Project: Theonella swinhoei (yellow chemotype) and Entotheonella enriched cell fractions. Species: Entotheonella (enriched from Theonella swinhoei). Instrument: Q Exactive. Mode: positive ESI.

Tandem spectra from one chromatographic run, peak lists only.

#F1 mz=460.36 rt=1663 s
peak 98.9847 5; peak 125.0000 57; peak 133.0860 26; peak 135.0806 4; peak 144.1018 11
peak 149.0452 4; peak 167.0553 7; peak 169.0259 24; peak 177.1122 4; peak 213.0522 5
peak 227.2006 6; peak 236.1491 100; peak 237.1524 11; peak 275.0881 3; peak 359.0281 26
peak 442.3524 43; peak 443.3560 15; peak 460.3630 67

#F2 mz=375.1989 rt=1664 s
peak 57.0708 10; peak 73.0475 4; peak 133.0650 8; peak 135.0806 94; peak 136.0839 11
peak 151.0752 8; peak 155.0164 5; peak 179.1064 8; peak 195.0834 3; peak 211.0786 22
peak 212.0817 3; peak 227.2011 4; peak 319.1361 12; peak 343.1726 5; peak 358.1958 56
peak 359.1990 13; peak 360.1953 4; peak 375.1985 100

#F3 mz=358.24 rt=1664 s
peak 95.0860 3; peak 105.0703 5; peak 109.1015 3; peak 133.0649 29; peak 135.0805 5
peak 151.0753 46; peak 152.0787 5; peak 179.1066 100; peak 180.1100 13; peak 195.0838 8
peak 343.1718 6

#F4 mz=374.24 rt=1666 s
peak 91.0581 5; peak 133.0649 4; peak 135.0805 100; peak 136.0838 9; peak 151.0754 6
peak 173.1321 4; peak 179.1066 13; peak 195.0840 5; peak 211.0786 16; peak 285.0091 6
peak 286.0093 8; peak 287.0065 7; peak 319.1362 7; peak 358.1957 27; peak 359.1996 7

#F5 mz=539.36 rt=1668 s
peak 227.2005 100; peak 228.2038 11; peak 255.2316 4; peak 281.1720 33; peak 282.1756 5

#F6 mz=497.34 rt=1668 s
peak 103.0758 5; peak 104.1074 36; peak 133.0861 3; peak 184.0733 76; peak 185.0769 5
peak 227.2004 100; peak 228.2038 19; peak 478.3290 4

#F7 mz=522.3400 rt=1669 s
peak 133.0860 4; peak 135.0805 10; peak 184.0733 5; peak 209.1172 5; peak 227.2005 100
peak 228.2038 13; peak 265.1795 14; peak 299.0615 6; peak 300.0622 5; peak 301.0592 4
peak 425.8271 5

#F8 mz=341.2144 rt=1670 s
peak 79.0549 3; peak 105.0703 25; peak 133.0650 100; peak 134.0681 9; peak 135.0806 9
peak 151.0754 75; peak 152.0788 8; peak 179.1067 32; peak 180.1100 4

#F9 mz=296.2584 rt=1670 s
peak 55.0551 13; peak 57.0708 22; peak 67.0550 49; peak 69.0707 42; peak 71.0863 12
peak 81.0705 89; peak 83.0862 39; peak 93.0705 21; peak 95.0861 100; peak 97.1018 29
peak 100.0761 13; peak 105.0703 11; peak 107.0859 24; peak 109.1016 72; peak 111.0808 10
peak 119.0858 13; peak 121.1014 30; peak 123.1171 40; peak 133.1014 17; peak 135.1169 27
peak 137.1326 16; peak 147.1169 18; peak 149.1326 15; peak 161.1326 14; peak 163.1481 11
peak 193.0158 11; peak 279.2316 12; peak 283.0302 14

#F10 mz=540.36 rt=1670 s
peak 227.2004 100; peak 228.2037 16; peak 281.1720 49; peak 282.1753 9

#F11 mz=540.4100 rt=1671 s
peak 89.0602 4; peak 103.0758 8; peak 117.0912 3; peak 227.2004 100; peak 228.2038 16
peak 281.1719 33; peak 282.1752 6

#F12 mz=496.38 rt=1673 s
peak 103.0759 5; peak 104.1075 37; peak 184.0734 77; peak 185.0768 4; peak 227.2005 100
peak 228.2039 15; peak 478.3289 4

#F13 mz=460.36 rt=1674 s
peak 98.9846 5; peak 125.0000 49; peak 133.0860 25; peak 135.0805 4; peak 144.1019 11
peak 149.0445 5; peak 167.0555 8; peak 169.0261 25; peak 177.1123 3; peak 213.0522 4
peak 225.0429 4; peak 227.2003 8; peak 236.1492 100; peak 237.1524 12; peak 299.0624 3
peak 359.0280 30; peak 442.3523 46; peak 443.3552 14; peak 460.3630 73

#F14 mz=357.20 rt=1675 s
peak 105.0703 4; peak 133.0649 29; peak 151.0754 45; peak 152.0787 4; peak 179.1066 100
peak 180.1099 11

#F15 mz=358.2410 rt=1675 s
peak 95.0861 3; peak 105.0703 11; peak 133.0649 82; peak 134.0682 8; peak 135.0806 5
peak 151.0754 98; peak 152.0787 10; peak 179.1067 100; peak 180.1099 13; peak 195.0839 4
peak 343.1724 7

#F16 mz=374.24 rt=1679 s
peak 81.0706 4; peak 89.0604 8; peak 91.0581 19; peak 95.0862 5; peak 109.1015 5
peak 121.0650 4; peak 133.0650 15; peak 135.0806 100; peak 136.0838 10; peak 139.0214 5
peak 151.0755 14; peak 173.1325 19; peak 179.1068 11; peak 195.0839 25; peak 211.0787 11
peak 227.2006 8; peak 285.0096 19; peak 286.0098 23; peak 287.0069 23; peak 288.0087 5
peak 299.0620 4; peak 300.0613 4; peak 311.1672 19; peak 312.1713 4; peak 319.1361 5
peak 356.0702 5; peak 358.1962 21; peak 359.1996 5

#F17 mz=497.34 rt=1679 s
peak 103.0758 4; peak 104.1074 41; peak 124.9999 3; peak 133.0859 4; peak 184.0733 89
peak 185.0768 6; peak 227.2004 100; peak 228.2037 18; peak 313.2736 3; peak 478.3288 4

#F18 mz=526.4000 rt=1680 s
peak 113.0600 3; peak 133.0860 16; peak 177.1124 4; peak 184.0732 3; peak 227.2004 100
peak 228.2038 28; peak 255.2316 3; peak 469.1639 3

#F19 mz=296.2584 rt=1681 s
peak 55.0551 12; peak 57.0707 18; peak 67.0550 47; peak 69.0707 40; peak 71.0863 10
peak 81.0705 88; peak 83.0862 31; peak 93.0704 20; peak 95.0861 100; peak 97.1017 27
peak 100.0762 12; peak 105.0703 10; peak 107.0860 23; peak 109.1016 71; peak 119.0859 11
peak 121.1014 28; peak 123.1171 36; peak 133.1013 18; peak 135.0807 11; peak 135.1169 25
peak 137.1326 15; peak 147.1168 16; peak 149.1325 15; peak 161.1326 13; peak 163.1483 11
peak 261.2211 10; peak 279.2318 11; peak 283.0300 11

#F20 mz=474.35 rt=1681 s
peak 115.0756 4; peak 117.0914 7; peak 133.0860 16; peak 135.0805 8; peak 144.1019 11
peak 177.0881 4; peak 177.1119 3; peak 236.1491 100; peak 237.1527 11; peak 295.1723 4
peak 456.3682 50; peak 457.3712 15

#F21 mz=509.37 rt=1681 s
peak 133.0859 9; peak 184.0733 100; peak 185.0770 5; peak 227.2004 63; peak 228.2039 11
peak 255.2317 18; peak 492.3432 3

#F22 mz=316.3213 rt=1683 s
peak 57.0707 17; peak 67.0550 2; peak 69.0707 4; peak 70.0659 5; peak 71.0863 16
peak 81.0704 4; peak 83.0861 3; peak 85.1017 12; peak 88.0763 22; peak 95.0861 6
peak 97.1017 2; peak 106.0866 63; peak 107.0905 2; peak 109.1015 4; peak 123.1172 2
peak 298.3093 3; peak 316.3207 100

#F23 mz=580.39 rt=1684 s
peak 131.1068 18; peak 133.0860 11; peak 135.0805 82; peak 136.0838 8; peak 149.0233 14
peak 157.0862 5; peak 173.0961 26; peak 175.1116 14; peak 191.1068 10; peak 209.1172 21
peak 227.2005 13; peak 232.1326 5; peak 249.1485 18; peak 250.1518 5; peak 255.2316 88
peak 256.2351 14; peak 260.1280 8; peak 265.1796 100; peak 266.0845 13; peak 266.1829 19
peak 267.1588 6; peak 302.2450 19; peak 307.2624 5; peak 309.2034 16; peak 320.0942 7
peak 329.1719 7; peak 495.8333 11; peak 496.8331 6

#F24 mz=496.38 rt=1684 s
peak 103.0758 4; peak 104.1075 44; peak 124.9999 3; peak 133.0860 4; peak 184.0734 94
peak 185.0772 6; peak 227.2005 100; peak 228.2038 17; peak 478.3300 4

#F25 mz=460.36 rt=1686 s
peak 98.9847 5; peak 125.0000 50; peak 133.0860 27; peak 135.0805 5; peak 144.1018 10
peak 149.0449 4; peak 167.0554 6; peak 169.0260 22; peak 177.1122 4; peak 213.0521 3
peak 225.0431 5; peak 227.2002 9; peak 236.1491 100; peak 237.1522 12; peak 309.2034 3
peak 319.1146 3; peak 359.0281 27; peak 442.3523 46; peak 443.3555 15; peak 458.3142 4
peak 460.3628 77

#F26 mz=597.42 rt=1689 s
peak 133.0861 6; peak 157.1224 17; peak 175.1329 27; peak 227.2005 100; peak 228.2039 15
peak 233.1745 11; peak 255.2316 36; peak 256.2348 7; peak 285.0092 3; peak 299.0613 3
peak 309.2023 30; peak 310.2054 7; peak 318.2396 5; peak 320.2542 4; peak 367.2675 4

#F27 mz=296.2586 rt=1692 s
peak 55.0551 13; peak 57.0707 20; peak 67.0550 47; peak 69.0706 38; peak 71.0862 14
peak 81.0705 90; peak 83.0861 35; peak 93.0704 20; peak 95.0860 100; peak 97.1016 27
peak 99.0809 11; peak 100.0761 11; peak 105.0703 12; peak 107.0858 24; peak 109.1015 66
peak 111.0808 11; peak 119.0857 12; peak 121.1014 30; peak 123.1170 39; peak 133.1013 17
peak 135.0806 12; peak 135.1168 24; peak 137.1326 14; peak 147.1167 18; peak 149.1325 17
peak 161.1324 13; peak 163.1476 12; peak 283.0302 10

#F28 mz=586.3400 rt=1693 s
peak 149.0233 5; peak 227.2005 100; peak 228.2039 20; peak 309.2033 7; peak 586.3429 31

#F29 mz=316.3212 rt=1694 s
peak 55.0552 2; peak 57.0707 19; peak 67.0549 3; peak 69.0706 7; peak 70.0659 5
peak 71.0863 17; peak 81.0705 7; peak 83.0862 5; peak 85.1018 11; peak 88.0763 20
peak 95.0861 9; peak 97.1018 4; peak 106.0867 52; peak 107.0905 2; peak 109.1016 7
peak 111.1173 2; peak 123.1171 3; peak 133.1011 2; peak 298.3100 3; peak 316.3207 100

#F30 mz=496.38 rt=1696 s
peak 103.0759 5; peak 104.1074 36; peak 133.0860 3; peak 184.0734 76; peak 185.0770 4
peak 227.2005 100; peak 228.2038 17; peak 478.3292 4

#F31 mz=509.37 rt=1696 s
peak 125.0000 3; peak 133.0860 5; peak 184.0734 100; peak 185.0770 4; peak 227.2005 64
peak 228.2040 10; peak 255.2317 24; peak 256.2355 3

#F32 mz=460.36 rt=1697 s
peak 98.9846 3; peak 125.0001 32; peak 133.0861 17; peak 135.0807 4; peak 144.1019 10
peak 149.0450 3; peak 167.0555 6; peak 169.0260 15; peak 227.2004 10; peak 236.1492 100
peak 237.1525 12; peak 359.0281 26; peak 442.3526 49; peak 443.3563 16; peak 460.3631 75

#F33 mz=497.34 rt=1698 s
peak 103.0758 4; peak 104.1074 40; peak 133.0859 3; peak 184.0733 88; peak 185.0769 5
peak 227.2004 100; peak 228.2038 18; peak 313.2733 3; peak 478.3293 4

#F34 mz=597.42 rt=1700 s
peak 133.0861 8; peak 149.0236 4; peak 157.1223 15; peak 159.1379 3; peak 175.1330 26
peak 227.2005 100; peak 228.2039 16; peak 233.1749 9; peak 255.2317 54; peak 256.2350 7
peak 285.0091 3; peak 287.0067 3; peak 299.0605 5; peak 309.2029 41; peak 310.2068 11
peak 318.2400 7; peak 320.2561 5; peak 367.2681 3

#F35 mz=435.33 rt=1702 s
peak 98.9834 12; peak 119.0859 4; peak 129.0525 3; peak 133.0860 5; peak 157.0836 8
peak 227.2006 100; peak 228.2039 16; peak 357.2610 12

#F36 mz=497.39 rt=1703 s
peak 103.0758 4; peak 104.1074 32; peak 133.0860 4; peak 184.0733 76; peak 185.0768 4
peak 227.2004 100; peak 228.2038 17; peak 478.3280 3

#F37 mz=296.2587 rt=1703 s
peak 55.0551 14; peak 57.0707 20; peak 67.0550 46; peak 69.0706 45; peak 71.0863 14
peak 81.0705 94; peak 83.0862 38; peak 93.0704 23; peak 95.0861 100; peak 97.0653 11
peak 97.1017 30; peak 100.0761 14; peak 105.0704 14; peak 107.0860 25; peak 109.1016 71
peak 119.0858 12; peak 121.1015 32; peak 123.1171 39; peak 133.0651 12; peak 133.1013 18
peak 135.0807 18; peak 135.1170 27; peak 137.1326 17; peak 147.1169 18; peak 149.0233 33
peak 149.1324 16; peak 161.1326 15; peak 163.1483 12

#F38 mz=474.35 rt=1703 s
peak 99.0810 3; peak 115.0757 5; peak 117.0913 8; peak 133.0860 24; peak 135.0805 11
peak 144.1019 11; peak 177.0883 5; peak 177.1122 4; peak 227.2004 8; peak 236.1490 100
peak 237.1525 11; peak 277.1619 4; peak 295.1722 6; peak 456.3681 47; peak 457.3715 17

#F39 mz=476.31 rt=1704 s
peak 99.0809 4; peak 109.1014 4; peak 115.0757 4; peak 117.0914 8; peak 124.9999 4
peak 133.0860 32; peak 135.0805 11; peak 144.1019 11; peak 177.0883 6; peak 177.1118 6
peak 177.1638 8; peak 189.1642 3; peak 227.2003 12; peak 236.1491 100; peak 237.1521 15
peak 277.1618 3; peak 295.1720 5; peak 456.3680 39; peak 457.3713 15; peak 458.3763 5
peak 474.3790 64

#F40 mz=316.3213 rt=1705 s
peak 57.0708 17; peak 67.0550 2; peak 69.0707 5; peak 70.0659 6; peak 71.0863 16
peak 81.0706 5; peak 83.0862 3; peak 85.1018 11; peak 88.0763 23; peak 95.0862 6
peak 97.1017 3; peak 106.0867 57; peak 107.0904 3; peak 109.1017 4; peak 123.1176 2
peak 298.3104 3; peak 316.3208 100

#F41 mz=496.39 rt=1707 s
peak 103.0758 4; peak 104.1074 42; peak 184.0733 90; peak 185.0769 5; peak 227.2004 100
peak 228.2039 16; peak 478.3292 4

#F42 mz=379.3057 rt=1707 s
peak 57.0708 24; peak 71.0863 28; peak 73.0656 5; peak 83.0863 4; peak 85.1018 28
peak 89.0603 100; peak 90.0637 4; peak 133.0861 19; peak 177.1639 16; peak 189.1640 9
peak 227.2009 4; peak 259.2424 4; peak 296.9351 4

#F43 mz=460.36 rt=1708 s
peak 98.9848 4; peak 125.0001 42; peak 133.0861 25; peak 135.0806 6; peak 144.1019 11
peak 149.0449 6; peak 167.0554 9; peak 169.0261 20; peak 177.1123 4; peak 225.0429 5
peak 227.2005 21; peak 236.1492 100; peak 237.1526 13; peak 359.0281 41; peak 442.3526 48
peak 443.3555 15; peak 460.3629 74

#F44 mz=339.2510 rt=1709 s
peak 69.0707 6; peak 105.0703 5; peak 109.1016 3; peak 133.0650 17; peak 134.0728 6
peak 135.0806 100; peak 151.0755 11; peak 165.0370 18; peak 167.0527 5; peak 179.0526 7
peak 179.1066 9; peak 236.8779 5; peak 254.8885 9; peak 277.1617 4

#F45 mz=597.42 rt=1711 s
peak 133.0862 7; peak 157.1225 7; peak 175.1332 13; peak 227.2005 100; peak 228.2039 17
peak 233.1750 4; peak 255.2318 36; peak 256.2349 5; peak 299.0623 3; peak 309.2029 23
peak 310.2066 6; peak 318.2406 6; peak 320.2564 5

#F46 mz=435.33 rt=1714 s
peak 98.9847 14; peak 103.0758 3; peak 119.0859 3; peak 129.0525 4; peak 133.0862 7
peak 157.0837 14; peak 227.2007 100; peak 228.2040 16; peak 291.1256 4; peak 357.2612 14

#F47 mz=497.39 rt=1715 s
peak 103.0760 4; peak 104.1075 34; peak 133.0860 3; peak 184.0735 73; peak 185.0771 4
peak 227.2006 100; peak 228.2040 18; peak 478.3300 3

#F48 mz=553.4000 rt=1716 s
peak 133.0861 5; peak 223.0636 5; peak 227.2006 100; peak 228.2039 16; peak 255.2318 27
peak 256.2351 4; peak 285.0096 6; peak 299.0616 5; peak 355.0697 9; peak 356.0707 3

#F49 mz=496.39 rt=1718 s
peak 103.0758 5; peak 104.1075 40; peak 184.0734 82; peak 185.0771 5; peak 227.2005 100
peak 228.2039 17; peak 478.3284 4

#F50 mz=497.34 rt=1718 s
peak 103.0758 4; peak 104.1074 42; peak 125.0000 3; peak 184.0733 89; peak 185.0770 6
peak 227.2005 100; peak 228.2038 16; peak 478.3296 5

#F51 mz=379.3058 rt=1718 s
peak 57.0708 25; peak 71.0863 28; peak 73.0656 4; peak 83.0861 4; peak 85.1018 26
peak 89.0603 100; peak 90.0637 5; peak 129.0184 12; peak 133.0861 18; peak 177.1639 12
peak 185.0810 5; peak 189.1635 8; peak 227.2003 4; peak 259.2412 3
